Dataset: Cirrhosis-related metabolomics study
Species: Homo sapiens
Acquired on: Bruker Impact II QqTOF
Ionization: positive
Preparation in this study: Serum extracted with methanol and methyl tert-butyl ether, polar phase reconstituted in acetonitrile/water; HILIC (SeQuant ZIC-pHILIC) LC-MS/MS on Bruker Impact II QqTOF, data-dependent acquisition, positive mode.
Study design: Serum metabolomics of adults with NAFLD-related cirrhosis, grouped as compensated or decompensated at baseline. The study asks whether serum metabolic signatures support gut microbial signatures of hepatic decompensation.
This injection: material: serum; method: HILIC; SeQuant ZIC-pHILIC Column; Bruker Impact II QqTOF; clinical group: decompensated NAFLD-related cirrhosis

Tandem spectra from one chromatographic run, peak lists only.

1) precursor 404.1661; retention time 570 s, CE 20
182.0801/100 223.0913/97 165.0537/36 402.2855/34 136.0747/27
85.0285/22 144.0644/18 103.0498/17 227.0781/13 402.3499/12
188.0702/11 183.0830/11 162.0776/10 283.2623/9 205.0803/8
225.0919/8 401.3448/8

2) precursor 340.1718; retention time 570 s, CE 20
85.0283/100 223.0918/6 283.1905/6 144.1016/4 338.2316/4
118.0864/4

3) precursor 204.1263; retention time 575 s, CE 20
85.0284/100 204.1224/16 188.0701/14 146.0596/14 118.0652/10
145.0490/9 100.0756/7 86.0320/4 144.0802/4

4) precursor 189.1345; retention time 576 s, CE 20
76.0755/100 146.0596/25 118.0656/13 144.0813/11 143.0723/8
105.0698/6

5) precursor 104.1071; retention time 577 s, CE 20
104.1073/100 102.1291/1 88.0761/1

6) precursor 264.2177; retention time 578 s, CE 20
132.0765/100 104.1072/40 132.0658/33 90.0545/17 246.2053/13
86.0600/10

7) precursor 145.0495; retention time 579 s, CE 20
85.0283/100

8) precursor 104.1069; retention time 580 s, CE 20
104.1071/100

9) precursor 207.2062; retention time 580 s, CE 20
104.1072/100 105.1106/6

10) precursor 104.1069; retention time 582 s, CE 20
104.1072/100

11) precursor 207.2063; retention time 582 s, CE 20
104.1072/100 105.1109/6

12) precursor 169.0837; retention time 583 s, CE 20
95.0852/100

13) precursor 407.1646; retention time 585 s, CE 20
151.0474/100 227.0879/85

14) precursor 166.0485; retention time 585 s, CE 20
74.0237/100 120.0802/29 102.0544/28 95.0596/27 75.0263/24

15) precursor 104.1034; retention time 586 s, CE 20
104.1071/100

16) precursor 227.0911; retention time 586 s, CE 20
127.0330/100 227.0888/80 114.0654/77

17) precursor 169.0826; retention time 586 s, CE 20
124.0866/100 95.0851/46 95.0599/35 154.1207/27 96.0678/27
123.0802/23

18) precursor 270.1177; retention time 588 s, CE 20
90.0549/100

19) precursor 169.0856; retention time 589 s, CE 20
124.0866/100 97.0747/31 95.0853/28 96.0676/26 74.0234/24
95.0606/23 154.1214/23 83.0607/21 109.0766/16

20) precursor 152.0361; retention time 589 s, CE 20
88.0396/100

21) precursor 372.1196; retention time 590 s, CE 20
166.0517/100

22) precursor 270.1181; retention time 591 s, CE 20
90.0549/100

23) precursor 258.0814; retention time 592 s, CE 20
90.0549/100

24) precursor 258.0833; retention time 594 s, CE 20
90.0547/100 127.0501/19

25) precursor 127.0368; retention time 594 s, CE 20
83.0604/100

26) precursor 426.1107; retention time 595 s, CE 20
90.0550/100 393.2401/7 313.2735/5

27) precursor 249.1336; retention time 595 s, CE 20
177.0905/100 195.1025/78

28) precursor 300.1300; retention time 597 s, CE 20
120.0655/100 74.0600/29 102.0551/19

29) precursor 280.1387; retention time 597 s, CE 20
262.1283/100

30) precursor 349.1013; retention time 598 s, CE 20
169.0350/100 85.0282/10 170.0370/6

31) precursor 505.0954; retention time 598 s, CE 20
169.0346/100

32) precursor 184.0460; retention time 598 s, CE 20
169.0341/100

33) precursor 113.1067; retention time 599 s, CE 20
113.1067/100 70.0651/39

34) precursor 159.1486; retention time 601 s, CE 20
103.0381/100 85.0280/75

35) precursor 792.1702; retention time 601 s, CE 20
120.0648/100

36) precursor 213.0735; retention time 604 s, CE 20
197.0932/100 123.0109/82 72.0795/78

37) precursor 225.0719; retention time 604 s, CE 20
124.0869/100 170.0919/66

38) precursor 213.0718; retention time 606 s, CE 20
212.0958/100

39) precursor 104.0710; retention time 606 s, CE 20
104.1072/100

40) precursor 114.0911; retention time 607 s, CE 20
70.0642/100
